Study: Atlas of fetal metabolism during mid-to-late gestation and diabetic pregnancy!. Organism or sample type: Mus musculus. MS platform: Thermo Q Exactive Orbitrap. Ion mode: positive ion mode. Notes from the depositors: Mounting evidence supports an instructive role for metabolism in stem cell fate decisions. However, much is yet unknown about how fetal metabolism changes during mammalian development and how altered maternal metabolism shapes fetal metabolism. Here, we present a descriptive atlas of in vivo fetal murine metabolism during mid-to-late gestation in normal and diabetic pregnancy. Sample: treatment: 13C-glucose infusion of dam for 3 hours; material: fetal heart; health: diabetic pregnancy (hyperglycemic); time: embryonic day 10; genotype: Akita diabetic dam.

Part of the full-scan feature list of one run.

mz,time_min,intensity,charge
226.937,17.45,2.5e4,1
228.951,17.45,1.4e4,-
406.888,17.45,1.2e4,-
184.962,17.45,1.1e4,-
186.912,17.45,9.8e3,-
188.942,17.45,8.8e3,-
340.041,17.45,6.4e3,-
328.910,17.45,6.0e3,-
164.930,17.51,3.5e4,-
268.893,17.51,3.0e4,-
218.949,17.51,2.6e4,-
362.898,17.51,1.2e4,-
121.973,17.51,5.6e3,-
284.920,17.51,5.1e3,-
175.119,17.51,4.5e3,-
212.128,17.57,2.6e4,-
306.928,17.57,7.6e3,-
122.970,17.57,5.6e3,-
118.101,17.57,3.9e3,-
187.945,17.63,7.0e3,-
462.858,17.63,4.6e3,-
118.073,17.63,4.2e3,-
212.051,17.69,8.3e3,-
280.912,17.69,5.4e3,-
161.050,17.69,4.8e3,-
524.858,17.69,4.7e3,-
244.933,17.69,4.7e3,-
266.915,17.69,4.4e3,-
228.934,17.69,4.1e3,-
147.113,17.69,4.0e3,-
142.948,17.75,5.0e4,-
220.925,17.75,1.0e4,-
222.921,17.75,5.1e3,-
113.060,17.75,4.2e3,-
203.956,17.81,4.3e4,-
133.097,17.81,7.7e3,-
240.919,17.81,5.7e3,-
458.886,17.81,5.4e3,-
140.959,17.81,4.3e3,-
120.973,17.87,4.3e4,-
239.932,17.87,8.9e3,-
238.899,17.87,6.0e3,-
212.112,17.87,5.1e3,-
164.092,17.87,4.5e3,-
212.015,17.93,2.4e4,-
198.962,17.93,7.0e3,-
151.087,17.93,4.0e3,-
223.954,17.99,7.5e3,-
338.894,17.99,3.9e3,-
296.926,18.06,3.0e4,-
212.139,18.06,8.7e3,-
212.117,18.06,7.2e3,-
252.144,18.06,5.4e3,-
405.199,18.06,4.1e3,-
297.702,18.06,4.0e3,-
144.043,18.12,6.9e3,-
79.014,18.12,5.3e3,-
99.056,18.12,4.6e3,-
212.064,18.18,2.3e4,-
422.864,18.18,1.2e4,-
262.938,18.18,9.1e3,-
343.895,18.18,4.4e3,-
126.078,18.18,4.4e3,-
212.061,18.24,3.1e4,-
212.175,18.24,1.8e4,-
400.882,18.30,5.6e3,-
116.107,18.30,4.6e3,-
243.000,18.30,4.6e3,-
189.123,18.30,4.3e3,-
367.911,18.30,4.2e3,-
198.149,18.30,3.8e3,-
212.130,18.36,3.0e4,-
340.916,18.36,2.2e4,-
454.869,18.36,4.9e3,-
192.160,18.36,4.2e3,-
302.869,18.36,4.1e3,-
256.976,18.36,3.8e3,-
143.011,18.42,4.0e3,-
262.144,18.42,4.0e3,-
278.211,18.42,3.8e3,-
217.950,18.48,1.4e4,-
203.007,18.48,1.2e4,-
212.074,18.48,8.4e3,-
262.238,18.72,4.3e3,-
183.102,18.72,3.9e3,-
212.177,18.78,2.8e4,-
177.055,18.78,4.4e3,-
536.864,18.84,5.1e3,-
113.108,18.90,4.0e3,-
119.086,18.96,4.0e3,-
201.973,19.02,6.9e3,-
299.957,19.08,4.4e3,-
218.984,19.14,1.3e4,-
437.898,19.14,6.8e3,-
271.143,19.27,3.2e4,-
79.030,19.38,5.5e3,-
220.178,19.38,3.9e3,-
212.060,19.50,3.1e4,-
212.173,19.50,7.5e3,-
79.014,19.50,5.9e3,-
